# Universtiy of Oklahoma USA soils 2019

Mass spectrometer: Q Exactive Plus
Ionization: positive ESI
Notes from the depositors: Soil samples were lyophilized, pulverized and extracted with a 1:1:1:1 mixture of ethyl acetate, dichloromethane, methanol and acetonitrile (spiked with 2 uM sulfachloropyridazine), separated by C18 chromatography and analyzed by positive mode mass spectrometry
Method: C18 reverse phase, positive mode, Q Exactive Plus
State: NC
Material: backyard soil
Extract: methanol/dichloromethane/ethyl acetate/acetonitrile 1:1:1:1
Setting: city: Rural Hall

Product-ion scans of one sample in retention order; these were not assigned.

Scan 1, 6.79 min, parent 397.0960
56.965	16
65.039	2
91.055	100
131.038	4
147.033	4
149.048	11
181.018	2
197.012	6
235.064	2
253.074	21
261.043	2
271.084	11
276.090	5
279.053	13
297.064	25
302.069	7
320.079	5
397.094	21

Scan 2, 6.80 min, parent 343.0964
56.965	64
105.034	29
129.022	12
131.038	18
147.033	12
149.048	40
163.006	5
163.075	21
167.059	6
172.064	7
179.001	7
181.017	6
197.012	27
215.023	6
220.027	6
235.063	13
241.002	3
253.074	82
261.041	6
271.085	30
276.090	19
279.054	56
294.099	6
297.064	100
302.069	30
315.075	4
320.080	25
343.094	7

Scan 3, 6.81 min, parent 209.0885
56.966	7
57.071	9
84.960	100
85.964	15
102.971	14
107.086	3
120.982	2
125.986	16
126.990	7
135.117	2
143.997	16
145.001	13
153.127	3
167.013	9

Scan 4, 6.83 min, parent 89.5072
61.029	18
72.045	7
72.081	100

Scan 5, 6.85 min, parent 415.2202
61.926	1
279.806	1
290.173	7
321.732	2
415.219	100

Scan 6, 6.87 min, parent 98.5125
56.965	100
57.045	7
70.066	2

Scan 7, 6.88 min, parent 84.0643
56.050	100
71.035	4

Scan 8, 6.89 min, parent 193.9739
58.066	22
107.049	17
135.044	100
152.947	3
176.070	3

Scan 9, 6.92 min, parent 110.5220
56.965	9
60.045	5
69.045	5
72.938	7
77.999	13
79.018	4
83.061	2
87.004	100
88.005	22
88.024	10
90.948	4
96.010	13
97.010	12
97.029	3
99.014	7

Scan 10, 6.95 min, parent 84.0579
56.050	64
67.055	4
67.951	3
84.056	100

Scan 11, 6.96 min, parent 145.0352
60.987	2
62.930	28
71.001	4
78.998	7
84.960	6
97.008	12
103.956	9
104.009	4
121.966	63
122.019	100
145.035	21

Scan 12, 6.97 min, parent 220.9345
56.965	16
57.071	26
70.934	6
90.977	100
149.048	3
174.985	16
197.012	3
198.001	8

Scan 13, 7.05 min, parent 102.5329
56.965	100
70.013	11
70.896	3
79.018	44
88.024	21

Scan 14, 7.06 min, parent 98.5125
56.965	100
57.045	6
70.066	4
81.070	2

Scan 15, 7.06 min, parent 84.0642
56.050	100
60.007	4
70.018	42
70.877	4

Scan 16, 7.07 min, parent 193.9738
58.066	26
107.049	18
135.044	100
152.947	3
170.957	3

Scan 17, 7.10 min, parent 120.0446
56.050	13
57.000	6
63.075	6
73.047	6
102.092	100
120.045	12

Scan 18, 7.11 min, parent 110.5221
55.935	2
56.965	6
60.045	4
69.045	5
70.066	2
72.938	7
77.999	12
87.004	100
88.005	24
88.024	8
90.948	5
93.045	3
96.010	11
97.010	14
97.029	2
99.014	9

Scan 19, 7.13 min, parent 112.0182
56.965	27
61.040	5
68.008	10
77.013	32
86.018	7
89.002	100
95.024	6
98.008	67
112.018	8

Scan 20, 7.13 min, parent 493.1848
69.034	100
76.041	3
77.975	3
87.044	5
124.991	3
133.034	5
143.001	29
161.012	30
166.017	4
167.046	5
179.022	3
184.028	3
229.037	16
247.048	7
278.090	14
297.065	3
315.075	12
321.107	22
364.128	12
432.318	3
450.161	5
493.182	19

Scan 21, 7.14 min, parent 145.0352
60.987	3
62.930	44
71.004	3
78.997	3
84.960	3
97.008	14
103.956	16
104.009	2
121.966	97
122.019	100
140.029	3
145.035	23

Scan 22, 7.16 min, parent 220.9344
56.966	3
57.071	11
90.977	100
147.118	2
174.985	14
198.001	7

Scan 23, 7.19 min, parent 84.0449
56.050	24
84.045	100

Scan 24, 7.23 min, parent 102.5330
56.965	100
70.013	7
79.018	41
88.023	20

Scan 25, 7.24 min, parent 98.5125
56.050	4
56.965	100
57.045	8
69.921	20
70.066	5

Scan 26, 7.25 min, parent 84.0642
56.050	100

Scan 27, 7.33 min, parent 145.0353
62.930	42
71.000	4
84.960	3
97.008	4
103.956	12
120.023	2
121.966	100
122.019	65
140.029	2
145.035	18

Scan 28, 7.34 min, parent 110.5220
56.965	6
60.045	3
68.994	2
69.045	4
72.938	7
77.999	10
79.018	2
83.061	2
87.004	100
88.005	26
88.023	6
90.948	3
96.010	9
97.010	13
99.013	7

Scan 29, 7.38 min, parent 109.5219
69.045	4
72.937	4
77.999	11
86.007	4
87.004	100
96.010	12
98.014	4

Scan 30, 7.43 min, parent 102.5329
56.965	100
61.008	3
70.013	10
79.018	40
88.023	18
